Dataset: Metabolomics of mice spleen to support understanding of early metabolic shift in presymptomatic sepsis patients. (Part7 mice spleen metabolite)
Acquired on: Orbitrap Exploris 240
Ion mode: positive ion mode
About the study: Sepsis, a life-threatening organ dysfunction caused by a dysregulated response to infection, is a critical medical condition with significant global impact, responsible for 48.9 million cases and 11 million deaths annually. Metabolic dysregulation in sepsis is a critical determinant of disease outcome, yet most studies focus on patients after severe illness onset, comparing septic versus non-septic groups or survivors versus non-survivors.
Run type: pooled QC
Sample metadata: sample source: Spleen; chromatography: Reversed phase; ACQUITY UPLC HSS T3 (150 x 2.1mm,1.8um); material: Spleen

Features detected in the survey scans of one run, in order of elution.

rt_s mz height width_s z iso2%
489 353.266 3.4e5 57 - -
489 200.237 3.0e5 3 - -
489 253.141 2.8e5 5 - -
489 256.227 2.8e6 3 1 -
489 221.117 1.4e6 3 - -
489 278.209 1.3e6 3 1 -
489 277.180 9.5e5 3 - -
489 310.235 7.6e5 3 - -
489 135.080 5.6e5 3 - -
489 294.206 4.6e5 3 - -
489 201.127 4.0e5 3 - -
489 153.127 2.9e5 4 - -
489 219.174 2.7e5 8 - -
490 172.170 2.1e6 3 1 -
490 290.269 1.1e6 3 - -
490 149.096 2.9e5 7 - -
491 387.193 3.7e5 3 - -
493 252.172 2.7e5 3 - -
493 347.125 1.2e6 5 1 -
493 311.128 5.1e5 3 - -
493 223.075 3.6e5 3 - -
494 230.248 4.8e5 4 - -
495 149.023 1.4e6 5 1 -
495 177.055 6.6e5 3 - -
495 251.128 5.0e5 3 - -
495 163.039 4.5e5 4 - -
495 129.127 3.1e5 3 - -
495 203.143 2.7e5 3 - -
495 239.162 9.7e5 4 1 -
495 111.117 9.1e5 5 - -
495 645.401 8.7e5 3 - -
495 304.300 8.0e5 3 1 -
495 263.081 5.2e5 4 - -
496 557.348 1.6e6 3 - -
496 579.361 1.6e6 3 - -
496 601.374 1.3e6 3 - -
496 535.837 9.4e5 3 2 -
496 229.143 6.4e5 3 - -
496 99.008 3.4e5 3 - -
496 342.170 3.1e5 3 - -
497 297.082 2.9e6 3 - -
497 513.322 1.6e6 3 2 -
497 491.309 1.4e6 3 - -
497 315.093 1.3e6 3 - -
497 337.075 1.2e6 3 - -
497 469.296 9.5e5 3 - -
497 332.120 8.7e5 3 - -
497 224.062 8.1e5 3 - -
497 299.062 7.9e5 3 - -
497 225.060 7.0e5 3 - -
497 298.082 6.7e5 3 - -
497 430.888 4.6e5 3 - -
497 299.078 4.5e5 3 - -
497 432.885 4.1e5 3 - -
497 288.290 1.5e6 3 1 -
497 447.283 6.2e5 4 - -
497 700.427 4.9e5 3 - -
497 744.453 4.9e5 3 - -
497 656.401 4.4e5 3 - -
497 288.253 3.9e5 3 - -
497 788.479 3.7e5 3 - -
498 268.227 7.3e5 5 - -
499 325.201 5.9e5 4 - -
499 689.427 5.2e5 4 2 -
499 185.154 4.9e5 3 - -
499 711.440 2.7e5 3 2 -
500 623.388 2.0e6 3 2 -
500 645.401 1.3e6 4 2 -
500 667.414 8.6e5 3 2 -
500 337.271 4.2e5 11 - -
500 167.143 3.3e5 3 - -
501 579.361 2.6e6 4 2 -
501 601.374 2.2e6 3 2 -
501 249.183 9.5e5 4 1 -
501 209.190 8.6e5 4 - -
501 191.179 7.7e5 4 - -
501 135.117 4.0e5 4 - -
501 153.127 2.8e5 4 - -
501 327.078 2.5e6 3 1 -
501 310.201 6.1e5 3 - -
501 315.157 3.1e5 3 - -
502 469.296 2.5e6 4 2 -
502 447.283 2.0e6 3 2 -
502 294.206 1.1e6 3 1 -
502 876.532 7.0e5 3 1 -
502 682.290 5.2e5 62 - -
502 221.117 4.8e5 5 - -
502 920.558 4.6e5 3 1 -
502 272.258 3.0e5 4 - -
502 744.453 2.0e6 3 1 12
502 231.159 1.6e6 3 1 -
502 788.479 1.5e6 3 1 11
502 425.270 1.4e6 3 2 -
502 832.505 1.2e6 3 1 -
502 175.096 7.6e5 3 - -
502 403.256 7.0e5 3 2 -
502 211.169 5.0e5 9 - -
502 101.023 4.3e5 3 - -
502 119.034 3.7e5 3 - -
502 269.173 3.1e5 4 - -
502 392.243 2.8e5 3 - -
503 700.427 2.0e6 3 1 10
503 656.401 2.0e6 4 1 -
503 612.374 1.7e6 3 1 -
503 568.348 1.4e6 3 1 -
503 524.322 9.6e5 3 1 -
503 436.269 4.1e5 3 - -
504 309.206 1.8e6 3 1 -
504 480.296 6.2e5 3 1 -
504 345.275 2.7e6 3 1 -
504 367.257 3.9e5 3 - -
506 330.227 2.8e5 3 - -
506 239.164 1.7e6 3 1 -
506 183.102 4.7e5 4 - -
506 256.191 4.0e5 3 - -
506 205.159 3.8e5 3 - -
507 310.201 8.1e5 3 - -
507 368.301 4.1e5 3 - -
508 198.185 3.3e5 4 - -
508 324.274 2.9e6 4 1 -
508 331.188 8.8e5 3 1 -
508 301.249 6.4e5 3 - -
508 253.143 3.0e5 5 - -
509 291.196 1.2e6 3 1 -
509 165.055 3.5e5 4 - -
510 365.278 6.7e5 3 - -
510 240.232 3.4e5 3 - -
510 186.185 3.3e5 3 - -
511 203.107 1.8e6 3 1 -
511 221.117 1.3e6 5 1 -
511 280.248 8.7e5 3 - -
511 238.144 7.6e5 3 - -
511 263.222 6.0e5 3 - -
512 277.180 2.7e6 3 1 -
512 354.285 2.0e6 4 1 -
512 294.206 4.3e5 4 - -
512 320.243 3.9e5 6 - -
512 315.135 3.3e5 4 - -
512 230.211 3.6e5 5 - -
517 235.169 1.2e6 3 1 -
517 256.300 8.4e5 5 1 -
520 267.157 8.0e5 4 - -
520 189.112 7.3e5 4 - -
520 87.044 6.0e5 4 - -
520 129.055 5.2e5 4 - -
520 101.060 3.1e5 5 - -
522 189.073 1.3e6 81 - -
522 297.204 5.8e5 60 - -
522 332.280 5.0e5 3 - -
522 297.242 4.4e5 4 - -
522 337.235 4.4e5 3 - -
522 279.232 4.3e5 3 - -
522 315.253 3.6e5 4 - -
522 315.264 7.4e5 7 1 -
522 382.296 4.3e5 3 - -
525 219.174 3.9e5 7 - -
525 212.201 4.8e5 5 - -
525 279.204 3.5e5 3 - -
525 163.075 3.1e5 5 - -
526 98.984 3.5e5 3 - -
526 177.127 3.5e5 3 - -
526 211.109 3.0e5 3 - -
528 444.362 1.4e6 4 1 -
528 451.276 1.0e6 4 1 -
528 474.354 3.8e5 4 - -
529 429.340 2.3e6 4 - -
529 540.269 1.7e6 4 1 -
529 841.653 1.5e6 3 - -
529 467.239 1.3e6 4 1 -
529 879.551 1.3e6 3 1 -
529 376.293 1.3e6 4 - -
529 213.149 1.2e6 4 - -
529 863.587 7.7e5 3 1 -
529 93.628 6.6e5 3 - -
529 412.336 5.7e5 3 - -
529 93.853 5.6e5 3 - -
529 581.232 5.2e5 4 - -
529 868.655 5.1e5 3 - -
529 413.320 5.0e5 3 - -
529 503.290 4.7e5 4 - -
529 657.427 4.5e5 3 - -
529 613.169 4.2e5 4 - -
529 513.244 3.9e5 4 - -
529 107.588 3.8e5 3 - -
529 457.358 3.5e5 4 - -
529 394.303 3.3e5 3 - -
529 271.238 3.1e5 3 - -
529 635.152 2.8e5 3 - -
529 499.265 2.7e5 3 - -
529 839.640 2.7e5 3 - -
529 202.078 2.2e6 5 1 -
529 315.301 1.6e6 4 1 -
529 316.321 7.8e5 3 - -
529 203.086 6.3e5 4 - -
529 267.172 4.9e5 4 - -
529 91.054 4.6e5 3 - -
530 783.553 1.2e6 3 1 -
530 349.259 6.8e5 3 - -
531 310.310 1.3e6 12 1 -
531 257.211 1.2e6 5 1 -
531 366.285 8.0e5 4 1 -
531 397.237 3.1e5 2 - -
531 335.125 1.3e6 3 1 -
531 387.214 6.7e5 3 - -
532 248.258 4.6e5 4 - -
532 351.099 3.1e5 3 - -
533 163.039 1.7e6 5 1 -
533 195.102 5.8e5 3 - -
533 265.216 4.8e5 4 - -
533 332.293 3.0e5 7 - -
533 266.209 1.3e6 3 1 -
533 223.097 4.3e5 3 - -
534 269.248 5.3e5 5 - -
535 361.222 1.9e6 3 1 -
535 383.204 8.5e5 4 1 -
535 129.055 7.4e5 3 - -
535 203.128 4.2e5 5 - -
535 381.297 3.9e5 13 - -
535 378.249 3.0e5 3 - -
536 223.064 1.3e6 3 - -
536 371.101 7.2e5 3 1 -
536 298.082 6.1e5 3 - -
536 299.062 4.4e5 3 - -
536 281.173 4.2e5 3 - -
536 299.079 3.8e5 3 - -
536 149.045 3.7e5 3 - -
536 411.094 3.5e5 3 - -
537 297.082 2.9e6 3 - -
537 222.183 1.3e6 3 - -
537 167.055 8.3e5 3 - -
537 181.071 2.7e5 3 - -
539 317.115 4.9e5 4 - -
539 181.050 4.4e5 4 - -
539 233.211 5.4e5 3 - -
539 359.291 3.1e5 5 - -
540 217.143 3.0e5 9 - -
540 698.264 2.7e5 12 1 -
541 185.117 2.0e6 5 1 -
541 129.055 3.9e5 5 - -
541 399.235 7.0e5 4 1 -
541 277.237 3.3e5 3 - -
541 359.243 3.1e5 4 - -
542 285.242 7.5e5 5 - -
543 271.227 1.3e6 5 1 -
543 297.204 2.9e6 4 1 -
543 275.222 7.0e5 5 1 -
544 191.086 1.6e6 4 1 -
544 233.190 8.2e5 4 1 -
544 292.285 7.2e5 3 - -
544 275.258 6.4e5 4 - -
544 355.215 3.5e5 3 - -
545 380.301 1.8e6 5 1 -
545 392.281 6.1e5 5 - -
545 397.237 5.9e5 7 - -
545 719.491 7.8e5 3 1 -
545 357.245 3.7e5 5 - -
545 406.297 2.8e5 5 - -
545 375.255 2.8e5 5 - -
547 321.167 7.3e5 3 - -
547 297.082 4.5e5 4 - -
548 200.201 1.3e6 5 1 -
549 416.367 1.4e6 4 1 -
549 363.320 3.6e5 3 - -
549 421.323 3.2e5 3 - -
550 247.227 8.3e5 7 1 -
551 440.268 2.7e6 3 1 -
551 423.241 5.9e5 3 - -
551 255.232 3.6e5 12 - -
551 467.205 2.8e5 3 - -
552 336.311 2.3e6 4 1 -
552 443.205 2.2e6 4 1 -
552 421.223 1.3e6 4 1 -
552 416.268 1.1e6 4 1 -
552 319.284 9.7e5 4 1 -
552 459.179 8.9e5 4 1 -
552 326.378 4.4e5 3 - -
552 291.253 1.2e6 9 1 -
552 308.279 5.8e5 9 1 -
552 352.306 5.6e5 8 1 -
552 427.267 5.4e5 5 1 -
553 335.279 5.1e5 9 1 -
553 396.332 3.9e5 9 - -
553 440.358 2.7e5 9 - -
554 273.185 1.5e6 4 1 -
556 571.418 2.7e6 3 1 -
556 313.178 2.4e6 5 1 9
556 183.174 2.2e6 4 1 -
556 359.243 1.9e6 5 1 -
556 292.248 1.4e6 3 1 -
556 394.280 1.4e6 5 1 -
556 579.404 5.9e5 3 - -
556 574.449 5.2e5 3 - -
556 318.244 5.1e5 4 - -
556 468.308 4.2e5 3 - -
556 301.218 4.2e5 4 - -
556 201.185 4.1e5 4 - -
556 323.200 4.1e5 4 - -
556 95.085 4.1e5 5 - -
556 109.101 4.0e5 5 - -
556 415.210 3.1e5 6 - -
556 306.264 3.1e5 4 - -
556 385.292 3.3e5 4 - -
557 487.231 1.0e6 4 1 -
557 465.249 1.0e6 4 1 -
557 363.311 7.2e5 4 1 -
557 503.205 4.2e5 4 - -
557 310.237 3.1e5 4 - -
558 268.227 1.2e6 4 1 -
558 191.179 9.1e5 4 1 -
558 233.190 3.2e5 4 - -
559 373.306 6.5e5 4 - -
561 531.257 4.6e5 4 1 -
562 429.319 5.5e5 4 1 -
562 387.274 5.7e5 9 1 -
565 422.311 1.8e6 5 1 -
565 397.271 9.9e5 10 1 -
565 390.358 3.3e5 9 1 -
566 427.267 2.8e6 7 1 -
566 548.346 1.6e6 4 1 -
566 405.285 7.9e5 5 1 15
566 341.305 1.8e6 10 1 -
566 376.342 1.7e6 10 1 -
566 271.190 4.5e5 3 - -
566 697.432 4.4e5 7 2 -
567 344.226 3.0e5 10 - -
568 371.327 1.1e6 5 1 -
568 675.419 5.9e5 8 2 -
569 653.406 8.4e5 7 2 -
569 512.416 2.4e6 4 1 7
569 631.393 1.3e6 5 2 -
569 592.373 1.2e6 4 1 -
570 609.380 1.5e6 8 2 -
571 587.366 2.0e6 7 2 -
571 258.243 1.1e6 6 1 -
572 565.353 2.3e6 7 2 -
573 403.233 2.3e6 4 1 -
573 556.442 1.3e6 4 1 -
573 636.399 1.1e6 4 1 -
573 425.215 1.1e6 3 1 -
573 107.070 9.8e5 5 - -
573 329.160 9.0e5 3 1 -
573 269.209 3.2e5 3 - -
573 247.227 2.6e6 4 1 -
573 543.340 2.5e6 7 2 -
573 528.411 2.8e5 3 - -
573 264.253 2.8e5 4 - -
574 521.327 2.4e6 9 2 -
575 499.314 2.2e6 9 2 -
575 494.324 1.4e6 4 1 -
575 291.253 1.0e6 4 1 -
575 680.425 8.1e5 4 1 -
575 600.468 6.6e5 4 1 -
575 308.279 4.6e5 4 - -
575 440.358 2.8e5 4 - -
575 477.301 1.7e6 9 2 -
575 284.331 6.6e5 6 1 -
575 396.332 3.4e5 5 - -
576 936.568 4.6e5 9 1 -
576 433.274 3.8e5 9 2 -
577 455.288 1.1e6 9 2 -
577 330.337 5.8e5 4 1 -
577 325.199 2.0e6 4 1 -
577 285.206 1.4e6 4 1 -
577 892.542 7.7e5 8 1 20
577 724.451 4.5e5 4 1 -
578 848.516 1.0e6 9 1 16
579 804.489 1.2e6 9 1 15
579 422.311 1.2e6 5 1 -
580 427.267 2.6e6 5 1 -
580 405.285 9.0e5 5 1 -
580 375.290 5.8e5 3 2 -
581 309.204 2.3e6 7 - -
581 217.143 1.8e6 5 1 -
581 203.128 1.6e6 5 1 -
581 760.463 1.4e6 9 1 13
581 185.117 1.1e6 5 1 -
581 231.159 8.5e5 5 1 -
581 318.264 6.6e5 7 - -
581 716.437 1.3e6 10 1 11
581 397.304 4.0e5 4 2 -
582 111.117 2.1e6 2 - -
582 672.411 9.8e5 9 1 -
583 628.385 7.7e5 10 1 -
583 310.207 3.8e5 7 - -
584 593.442 3.0e5 19 - -
585 584.358 5.4e5 9 1 -
585 372.347 4.2e5 4 - -
585 540.332 4.0e5 10 - -
585 444.362 3.8e5 4 - -
594 343.332 6.9e5 4 1 -
595 227.201 2.7e5 12 - -
597 87.083 3.3e5 15 - -
597 285.242 3.0e5 7 - -
598 568.340 1.1e6 4 1 -
599 371.101 3.7e5 4 - -
599 297.082 3.0e5 4 - -
600 463.131 1.2e6 4 1 25
600 480.157 3.6e5 3 1 -
600 445.120 2.9e5 4 1 -
602 566.322 3.3e5 5 1 -
